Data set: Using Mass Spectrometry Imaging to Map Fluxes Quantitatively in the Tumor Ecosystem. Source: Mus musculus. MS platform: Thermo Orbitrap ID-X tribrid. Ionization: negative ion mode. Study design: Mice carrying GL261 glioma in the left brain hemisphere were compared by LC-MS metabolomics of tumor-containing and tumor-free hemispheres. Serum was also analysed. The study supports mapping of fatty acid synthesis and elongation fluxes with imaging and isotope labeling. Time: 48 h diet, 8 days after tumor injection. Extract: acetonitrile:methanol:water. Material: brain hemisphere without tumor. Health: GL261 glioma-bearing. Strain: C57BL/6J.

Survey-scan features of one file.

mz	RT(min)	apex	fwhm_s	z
89.024	12.02	1.2e5	16	1
174.957	12.05	6.9e5	24	-
78.959	12.05	2.7e5	8	-
103.040	12.08	2.6e5	12	-
78.959	12.15	2.4e5	10	-
91.022	12.18	1.8e5	8	-
94.981	12.18	1.8e5	8	-
76.970	12.18	4.4e4	24	-
78.959	12.21	2.6e5	20	-
89.024	12.21	1.1e5	16	-
93.001	12.21	3.9e4	24	-
103.040	12.41	2.7e5	31	-
91.022	12.41	1.9e5	10	-
103.040	12.67	2.7e5	12	-
91.022	12.67	1.9e5	45	-
93.001	12.67	3.7e4	12	-
78.958	12.80	5.2e4	25	-
174.957	12.84	7.2e5	45	1
156.946	12.84	5.0e5	51	1
89.024	12.84	1.1e5	17	1
93.001	12.84	3.7e4	31	-
76.970	12.84	3.6e4	8	-
372.902	12.87	3.4e4	225	-
76.970	12.96	3.6e4	10	-
196.939	13.03	1.3e5	31	-
91.022	13.06	1.8e5	27	-
89.024	13.06	9.8e4	19	-
144.975	13.06	7.3e4	8	-
100.986	13.13	3.2e5	8	-
166.957	13.16	3.5e5	10	1
94.981	13.19	1.6e5	27	-
184.968	13.19	5.1e4	12	-
144.975	13.22	2.8e5	9	1
166.957	13.25	6.0e5	9	1
162.960	13.25	4.0e5	15	1
122.967	13.25	3.2e5	13	1
196.939	13.25	1.4e5	21	-
164.978	13.25	9.0e4	9	1
258.913	13.25	4.5e4	25	-
228.932	13.28	5.2e5	13	1
188.939	13.28	5.0e5	17	1
334.896	13.28	2.6e5	13	1
294.904	13.28	2.4e5	13	1
400.868	13.28	2.0e5	13	1
268.924	13.28	1.9e5	13	1
166.955	13.28	5.2e4	7	-
347.886	13.28	4.8e4	13	1
150.962	13.28	4.1e4	11	-
272.922	13.28	3.8e4	15	-
76.970	13.28	3.8e4	42	-
367.882	13.28	3.6e4	15	-
204.971	13.28	3.5e4	13	-
89.024	13.35	9.5e4	7	-
174.957	13.38	2.1e5	8	-
160.949	13.41	6.5e4	6	-
116.959	13.41	6.5e4	8	-
182.931	13.41	5.3e4	8	1
156.946	13.44	1.8e5	10	-
78.959	13.44	1.5e5	6	-
204.913	13.44	9.2e4	8	1
244.906	13.44	6.3e4	10	-
138.941	13.44	5.8e4	8	-
103.040	13.47	2.5e5	17	1
182.931	13.47	1.3e5	10	1
89.025	13.47	1.0e5	16	-
93.001	13.47	3.8e4	19	-
260.880	13.47	3.7e4	10	-
116.960	13.51	5.5e5	6	-
160.949	13.51	4.8e5	8	-
174.957	13.51	2.8e5	10	-
91.022	13.51	1.7e5	8	-
78.959	13.51	1.6e5	10	-
72.970	13.51	7.2e4	8	-
154.915	13.54	3.5e4	8	-
94.981	13.57	1.3e5	12	-
198.905	13.57	1.3e5	8	1
212.913	13.57	9.7e4	10	1
116.960	13.64	6.4e5	16	1
160.949	13.64	5.9e5	14	1
236.861	13.64	2.5e5	16	1
154.915	13.64	4.2e4	10	-
116.959	13.67	5.6e5	8	1
292.828	13.67	4.1e4	14	-
212.913	13.70	1.2e5	16	1
72.970	13.70	9.2e4	10	-
174.957	13.83	4.8e5	18	-
91.022	13.83	1.9e5	49	-
94.981	13.83	1.8e5	34	-
93.001	13.83	3.9e4	12	-
76.970	13.83	3.7e4	34	-
156.944	13.90	4.4e4	18	-
196.938	13.90	4.2e4	8	-
78.958	13.90	4.0e4	18	-
156.946	13.94	4.1e5	22	-
78.959	13.94	2.2e5	12	-
174.954	14.00	7.6e4	12	1
174.957	14.03	6.1e5	12	1
156.946	14.03	4.1e5	12	-
103.040	14.03	2.8e5	36	-
78.959	14.03	2.3e5	22	-
89.024	14.03	1.1e5	34	-
196.939	14.03	5.7e4	8	-
93.001	14.03	4.1e4	14	-
216.925	14.03	4.0e4	123	-
174.957	14.23	5.8e5	18	-
94.981	14.23	1.6e5	10	-
103.039	14.27	4.4e4	8	-
89.024	14.33	1.1e5	24	-
76.970	14.33	3.5e4	50	-
103.040	14.43	2.8e5	20	-
78.959	14.43	2.2e5	8	-
91.022	14.43	2.0e5	34	-
196.939	14.43	6.1e4	52	-
156.946	14.50	4.2e5	18	-
174.957	14.53	6.2e5	14	-
350.920	14.53	8.5e4	115	-
94.981	14.67	1.7e5	16	-
78.959	14.83	2.1e5	32	-
91.022	14.83	1.9e5	16	1
89.024	14.87	1.1e5	28	-
94.981	14.90	1.6e5	42	-
93.001	14.90	4.2e4	58	-
196.939	15.00	5.5e4	12	-
78.959	15.03	1.9e5	24	-
91.022	15.20	2.1e5	28	-
174.957	15.23	5.7e5	20	-
156.946	15.23	4.0e5	16	-
91.022	15.33	1.9e5	8	-
116.928	15.33	4.0e4	8	-
156.946	15.39	3.8e5	12	-
103.040	15.43	3.0e5	14	-
91.022	15.43	2.0e5	10	-
156.944	15.49	3.5e4	10	-
174.957	15.53	5.7e5	24	-
103.040	15.53	3.0e5	10	-
156.946	15.56	3.9e5	14	-
94.981	15.56	1.7e5	12	-
78.959	15.59	1.9e5	32	-
94.980	15.63	1.5e5	8	-
103.040	15.69	3.0e5	16	-
116.928	15.89	6.9e4	6	-
